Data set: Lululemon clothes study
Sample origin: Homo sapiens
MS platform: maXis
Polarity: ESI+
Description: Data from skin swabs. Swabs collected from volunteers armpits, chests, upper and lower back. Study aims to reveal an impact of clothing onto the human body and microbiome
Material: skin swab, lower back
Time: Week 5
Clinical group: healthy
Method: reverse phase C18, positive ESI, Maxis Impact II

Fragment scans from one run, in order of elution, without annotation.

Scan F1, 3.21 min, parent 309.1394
```
98.974|6
102.946|7
113.057|7
127.114|7
216.048|7
225.044|7
235.096|7
243.068|6
251.107|7
268.088|7
269.891|8
273.120|14
275.102|8
291.134|86
292.107|6
292.144|25
307.090|7
309.141|100
```

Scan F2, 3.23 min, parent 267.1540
```
85.030|46
107.050|91
141.087|24
149.128|43
151.078|55
163.053|41
173.134|34
183.991|42
188.111|46
231.140|32
237.018|20
248.922|39
249.140|29
255.032|28
258.082|100
258.130|26
259.084|41
265.061|20
```

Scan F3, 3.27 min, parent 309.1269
```
107.086|52
110.081|80
162.090|80
169.127|70
181.028|75
193.118|68
218.090|66
233.076|73
245.031|64
257.103|41
262.080|43
265.006|66
271.050|52
273.126|45
283.030|100
291.161|73
291.188|61
307.159|48
```

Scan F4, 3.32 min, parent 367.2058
```
173.153|22
182.051|27
198.092|25
251.113|17
255.054|22
267.156|17
271.067|18
294.019|21
314.840|21
320.847|17
349.156|17
349.202|30
350.698|22
357.123|18
358.864|19
365.142|46
365.196|29
367.209|100
```

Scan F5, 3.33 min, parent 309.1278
```
121.100|24
165.055|21
167.082|27
181.124|23
190.959|22
214.881|27
227.082|28
233.173|28
254.879|24
264.215|30
267.104|24
268.071|27
275.160|29
283.052|22
291.092|24
294.890|24
307.190|22
309.130|100
```

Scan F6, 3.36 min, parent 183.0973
```
113.964|11
124.075|14
129.055|19
131.974|12
141.916|17
141.940|12
156.144|32
158.046|12
159.967|32
160.054|19
163.967|18
164.117|14
165.065|12
167.069|12
170.963|16
178.021|17
180.110|12
183.099|100
```

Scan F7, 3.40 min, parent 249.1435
```
125.059|15
151.977|10
187.148|12
189.087|8
221.064|18
231.924|17
232.076|10
232.932|18
249.147|100
```

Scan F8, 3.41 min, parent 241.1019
```
99.041|20
134.948|30
165.060|12
172.990|33
180.097|18
181.103|30
181.165|9
184.001|20
213.092|28
215.021|24
218.089|21
218.142|16
221.064|23
241.105|100
```

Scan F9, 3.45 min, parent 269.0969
```
121.061|10
162.065|13
168.083|10
171.078|9
185.045|8
200.079|13
203.036|8
208.133|9
209.094|14
228.059|7
232.948|13
233.158|10
239.159|6
247.086|9
248.946|9
251.166|8
252.127|6
269.100|100
```

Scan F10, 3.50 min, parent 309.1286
```
136.073|24
178.159|29
184.076|35
189.090|25
212.093|24
217.014|19
237.088|43
241.072|27
249.152|19
250.189|33
251.956|24
257.147|21
260.933|12
290.070|19
291.881|32
293.175|13
307.106|27
309.130|100
```

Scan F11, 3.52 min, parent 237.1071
```
113.058|11
127.040|10
167.090|7
181.015|12
192.142|6
205.921|12
218.207|10
219.126|11
221.082|9
221.156|10
237.106|100
```

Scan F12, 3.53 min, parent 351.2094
```
107.051|17
172.121|9
195.959|15
212.926|10
237.112|9
249.109|9
275.111|10
277.182|11
290.159|9
297.965|18
304.157|9
308.906|11
320.911|12
328.955|10
331.220|9
335.191|9
349.194|15
351.213|100
```

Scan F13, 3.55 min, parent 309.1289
```
161.121|51
191.103|51
192.145|54
195.138|54
197.084|74
209.111|100
215.042|56
245.000|72
246.060|95
246.161|59
251.119|72
251.157|72
268.068|54
286.072|54
288.060|67
290.179|56
291.198|64
293.094|69
```

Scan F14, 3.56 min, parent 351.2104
```
99.043|30
113.961|36
151.102|38
177.005|27
186.090|32
188.067|35
191.138|24
217.085|37
238.101|32
251.125|28
256.873|26
315.271|29
326.227|25
328.064|32
333.199|29
349.157|26
349.196|83
351.214|100
```

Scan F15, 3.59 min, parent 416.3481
```
129.048|6
167.072|5
209.090|7
229.152|6
234.064|6
234.964|5
251.074|6
257.032|7
283.155|7
317.108|8
318.052|6
330.113|6
341.203|6
367.271|5
376.160|6
376.963|6
398.883|6
416.350|100
```

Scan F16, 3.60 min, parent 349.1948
```
113.057|17
125.061|22
219.093|12
229.040|17
251.160|12
253.967|19
281.078|13
289.145|16
308.133|22
312.937|18
313.166|17
329.179|12
331.075|19
331.880|19
340.982|22
347.155|29
347.191|19
349.194|100
```

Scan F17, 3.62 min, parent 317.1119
```
107.048|33
149.088|11
170.997|13
176.036|10
181.031|10
183.000|10
201.007|10
215.021|10
219.023|10
226.905|11
231.067|10
237.025|11
261.036|12
275.059|10
287.100|13
291.042|42
307.130|10
317.116|100
```

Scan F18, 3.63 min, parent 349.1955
```
119.084|22
190.066|19
205.095|8
211.114|37
228.065|28
235.095|15
248.164|14
249.090|29
257.994|22
262.186|30
275.068|21
306.865|21
312.138|22
313.145|35
316.098|22
346.150|12
347.184|23
349.196|100
```

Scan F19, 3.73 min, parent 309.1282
```
95.045|20
127.107|18
151.111|22
161.072|20
175.147|23
188.061|24
201.020|20
205.007|18
218.107|25
224.052|18
225.088|19
252.148|18
253.716|18
259.073|22
261.097|18
263.131|21
266.882|18
309.128|100
```

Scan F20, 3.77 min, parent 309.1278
```
123.112|26
129.016|15
155.108|20
163.111|19
177.052|16
193.159|23
209.071|16
247.175|17
256.041|12
268.065|14
270.994|17
279.016|13
279.142|14
291.253|26
292.133|20
293.213|14
307.152|17
309.131|100
```

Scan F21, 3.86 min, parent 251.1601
```
83.019|12
123.083|10
158.997|16
178.939|8
179.064|9
195.068|8
217.058|15
226.963|11
227.056|7
230.118|15
233.146|8
234.955|10
237.082|11
251.163|100
```

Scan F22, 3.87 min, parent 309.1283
```
95.086|15
102.968|11
107.082|14
109.082|15
135.081|14
175.150|12
206.027|12
209.074|11
209.117|11
211.074|11
211.175|13
221.927|17
223.127|12
246.867|11
279.142|13
285.127|12
299.129|13
309.130|100
```

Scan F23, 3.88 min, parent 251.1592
```
109.097|9
151.109|6
158.079|9
167.103|8
170.924|7
186.903|8
191.929|5
204.933|5
207.088|5
211.085|7
219.090|10
222.936|9
223.002|6
223.091|5
227.960|7
234.098|6
234.952|14
251.161|100
```

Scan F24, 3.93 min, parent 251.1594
```
95.119|13
123.041|18
133.064|16
133.095|19
160.984|12
189.167|18
216.938|18
220.035|12
233.070|18
233.146|11
234.953|15
235.013|18
237.005|20
237.165|11
240.056|27
249.110|14
251.160|100
```

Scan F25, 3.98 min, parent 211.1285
```
95.080|23
113.057|20
123.041|20
129.039|28
149.057|12
151.109|20
153.096|20
158.956|23
167.039|20
168.925|11
211.128|100
```

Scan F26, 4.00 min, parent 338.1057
```
167.113|35
177.090|50
209.157|52
249.223|52
251.214|52
261.107|54
261.145|61
275.058|46
291.157|52
297.165|46
303.189|52
308.032|74
310.663|78
319.190|67
321.136|41
330.123|39
330.388|57
338.106|100
```

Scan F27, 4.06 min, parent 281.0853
```
97.093|10
193.944|13
201.080|22
207.132|17
219.092|14
227.065|14
229.889|12
235.087|15
240.109|19
241.082|13
245.071|13
247.174|13
263.035|9
263.079|100
263.161|15
264.085|23
265.145|16
279.163|10
```

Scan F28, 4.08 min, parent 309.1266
```
123.116|10
131.001|9
138.092|13
166.116|9
185.083|11
191.180|9
193.085|9
223.133|10
227.092|11
227.179|11
265.911|13
270.251|10
277.110|14
279.129|13
284.045|10
307.151|15
307.192|14
309.130|100
```

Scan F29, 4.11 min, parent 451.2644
```
167.075|16
215.103|21
233.039|19
257.052|16
261.112|18
290.091|18
291.157|20
293.142|18
295.118|18
325.153|20
351.220|22
409.075|18
426.027|18
434.279|17
441.970|24
448.298|20
449.248|17
451.261|100
```

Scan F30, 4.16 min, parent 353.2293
```
99.037|16
109.101|12
129.064|20
141.127|24
151.011|25
164.097|17
195.118|20
217.164|16
233.079|14
276.891|17
307.197|14
311.907|11
319.902|22
335.023|12
351.211|37
351.287|11
353.230|100
```

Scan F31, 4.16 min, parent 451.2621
```
209.123|30
251.059|33
302.275|25
317.222|29
326.119|35
326.162|35
335.187|32
339.231|25
351.190|25
386.415|28
393.221|27
395.447|28
401.007|26
428.143|39
443.101|29
449.253|100
449.323|29
451.266|79
```

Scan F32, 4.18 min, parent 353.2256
```
151.087|25
238.144|16
251.147|16
275.124|15
289.139|22
290.074|20
297.199|20
305.918|28
306.901|28
311.221|11
312.910|15
321.146|20
329.143|18
330.102|31
335.872|28
351.172|21
351.206|26
353.229|100
```

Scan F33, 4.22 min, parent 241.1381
```
147.114|24
163.010|16
166.065|30
208.087|24
215.065|10
223.207|20
227.801|4
241.140|100
```

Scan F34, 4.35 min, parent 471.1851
```
104.105|38
153.020|33
161.083|40
194.074|33
201.046|37
209.044|37
227.061|51
245.061|37
246.073|56
263.079|100
283.092|27
301.106|27
307.016|27
307.187|35
345.662|42
412.324|44
423.159|33
469.244|42
```

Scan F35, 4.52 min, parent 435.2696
```
140.114|23
157.141|17
167.108|25
196.031|22
249.160|17
283.052|20
288.097|29
337.037|18
349.091|19
351.794|22
371.175|25
389.847|20
398.884|18
404.119|20
407.123|19
433.220|18
433.260|22
435.273|100
```

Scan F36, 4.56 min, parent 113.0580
```
112.029|9
112.871|7
113.058|100
113.083|9
```

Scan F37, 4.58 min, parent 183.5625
```
124.987|44
131.980|30
141.959|31
142.996|51
159.967|25
160.986|18
161.011|23
163.028|18
163.052|60
164.012|18
164.030|19
164.056|37
165.037|18
172.056|100
177.981|19
179.021|73
181.036|23
181.063|67
```

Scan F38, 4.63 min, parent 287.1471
```
113.060|100
114.040|19
179.141|13
203.024|20
209.030|16
217.202|14
229.082|14
235.166|16
240.229|19
241.233|16
244.099|24
250.000|16
256.101|20
264.111|20
269.099|16
271.194|17
285.137|22
285.328|20
```

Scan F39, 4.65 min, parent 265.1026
```
93.071|11
133.083|11
179.109|13
209.110|10
219.107|10
231.054|11
235.116|11
265.106|100
```

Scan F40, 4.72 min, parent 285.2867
```
113.059|42
133.065|14
151.077|10
169.125|12
183.178|12
224.208|25
225.085|15
232.936|12
239.837|8
240.230|33
241.230|8
245.047|11
246.911|11
257.100|21
269.139|9
269.214|12
278.926|13
285.286|100
```

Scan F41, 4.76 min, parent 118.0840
```
100.999|19
118.087|100
```

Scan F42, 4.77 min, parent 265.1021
```
138.113|2
145.078|7
150.134|8
173.113|8
185.043|7
205.042|8
218.888|5
221.094|9
229.132|4
241.113|10
247.040|6
247.090|7
247.131|7
247.168|7
248.903|5
249.063|5
265.104|100
```

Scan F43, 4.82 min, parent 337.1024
```
151.097|19
160.025|21
173.157|56
191.141|18
208.121|15
216.947|20
227.031|18
259.000|26
263.102|17
275.094|16
298.960|15
317.286|15
319.225|23
321.228|17
328.010|21
335.182|18
335.216|56
337.105|100
```

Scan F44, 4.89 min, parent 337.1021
```
181.084|60
186.922|55
229.107|75
230.118|70
240.044|72
245.134|70
276.159|65
279.891|75
288.077|75
289.097|48
295.883|70
299.163|50
301.213|80
303.339|80
306.894|100
318.917|55
321.239|58
335.212|75
```

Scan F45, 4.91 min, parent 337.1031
```
123.111|9
147.114|14
239.061|16
255.035|21
261.100|13
272.856|11
276.941|12
285.281|10
288.898|11
289.027|11
289.125|23
291.110|11
319.215|14
320.084|10
326.904|11
335.168|13
335.216|10
337.106|100
```

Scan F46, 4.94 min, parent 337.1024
```
190.110|11
190.993|9
209.079|11
239.101|11
244.009|8
245.071|17
248.899|15
261.042|12
291.069|9
291.120|11
301.240|9
302.891|8
306.859|15
311.010|9
335.066|10
335.186|12
335.219|21
337.106|100
```

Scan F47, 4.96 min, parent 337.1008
```
125.086|26
187.110|25
195.098|23
211.073|23
211.100|18
222.078|21
275.874|42
279.868|20
280.868|27
283.166|29
292.882|18
320.714|25
321.225|19
323.094|18
329.888|35
335.197|32
335.248|19
337.103|100
```

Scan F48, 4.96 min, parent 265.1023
```
115.035|23
128.075|16
135.113|22
161.130|20
203.019|13
207.211|17
211.076|18
216.015|12
230.928|11
241.183|17
246.151|12
247.061|26
249.144|20
265.103|100
```

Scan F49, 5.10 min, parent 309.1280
```
111.046|11
161.088|8
167.074|8
179.109|8
190.965|5
191.026|8
204.876|9
219.155|4
226.129|12
232.924|7
263.082|7
274.157|11
291.008|8
307.141|5
307.197|9
307.234|7
309.132|100
```

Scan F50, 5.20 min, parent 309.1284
```
133.100|7
181.085|12
212.930|8
229.195|4
245.035|6
246.099|11
291.161|9
291.212|11
291.236|5
296.092|4
307.146|11
309.130|100
```

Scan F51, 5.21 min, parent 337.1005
```
124.042|14
159.115|20
178.069|30
196.099|19
237.144|21
242.159|17
263.075|20
268.875|19
270.880|21
271.930|19
291.161|18
297.231|28
309.674|31
318.910|17
320.092|30
330.946|21
335.191|31
337.105|100
```

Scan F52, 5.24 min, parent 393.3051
```
122.099|21
126.050|30
162.047|21
165.093|18
171.107|21
239.098|27
243.102|24
268.267|27
279.162|22
283.088|27
291.242|21
299.928|23
329.154|18
355.288|19
372.158|36
377.243|19
383.188|31
393.302|100
```

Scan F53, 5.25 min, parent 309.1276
```
184.004|8
209.054|14
209.105|8
235.053|8
265.262|11
280.199|10
286.865|7
291.193|9
299.901|12
301.915|11
304.860|8
309.130|100
```

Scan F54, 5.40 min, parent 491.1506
```
105.033|5
149.059|18
160.991|4
285.067|4
334.097|100
335.098|8
336.096|4
371.078|4
372.081|4
389.089|5
475.106|15
476.108|4
```

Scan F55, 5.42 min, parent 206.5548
```
95.986|6
105.034|100
105.062|10
106.048|15
160.991|16
163.111|5
165.993|8
167.090|11
178.976|8
179.003|15
179.982|8
195.045|11
197.012|23
204.054|12
```

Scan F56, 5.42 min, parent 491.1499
```
105.034|40
106.038|14
149.059|47
179.004|19
201.004|10
215.023|11
267.047|11
274.068|12
327.073|12
333.879|11
334.098|100
335.102|13
336.090|14
389.117|13
390.096|11
475.102|19
483.252|11
488.330|14
```

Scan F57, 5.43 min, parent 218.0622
```
105.033|100
105.099|27
106.032|14
113.060|17
159.117|12
160.991|27
161.027|8
178.899|14
179.001|26
195.048|26
196.051|18
197.012|53
201.001|16
204.054|38
205.056|23
207.054|21
215.021|60
216.036|8
```

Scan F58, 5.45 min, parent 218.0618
```
105.033|100
108.088|32
145.101|30
151.114|30
161.032|39
161.991|17
162.062|21
179.000|68
184.077|29
188.964|17
189.035|33
196.991|15
204.052|43
215.022|23
```

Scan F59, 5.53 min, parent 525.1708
```
100.081|18
139.072|19
178.087|18
190.954|21
234.897|21
291.193|20
307.197|21
337.081|22
351.160|25
367.184|24
393.268|19
399.222|21
403.143|26
409.961|27
454.063|33
468.231|21
506.795|23
525.169|100
```

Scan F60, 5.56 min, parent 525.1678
```
124.992|8
197.059|8
201.153|8
261.190|7
283.156|8
305.141|8
321.089|10
337.268|7
351.212|9
361.172|8
373.234|8
386.184|10
428.484|8
440.309|10
489.501|9
511.495|10
522.826|11
525.174|100
```
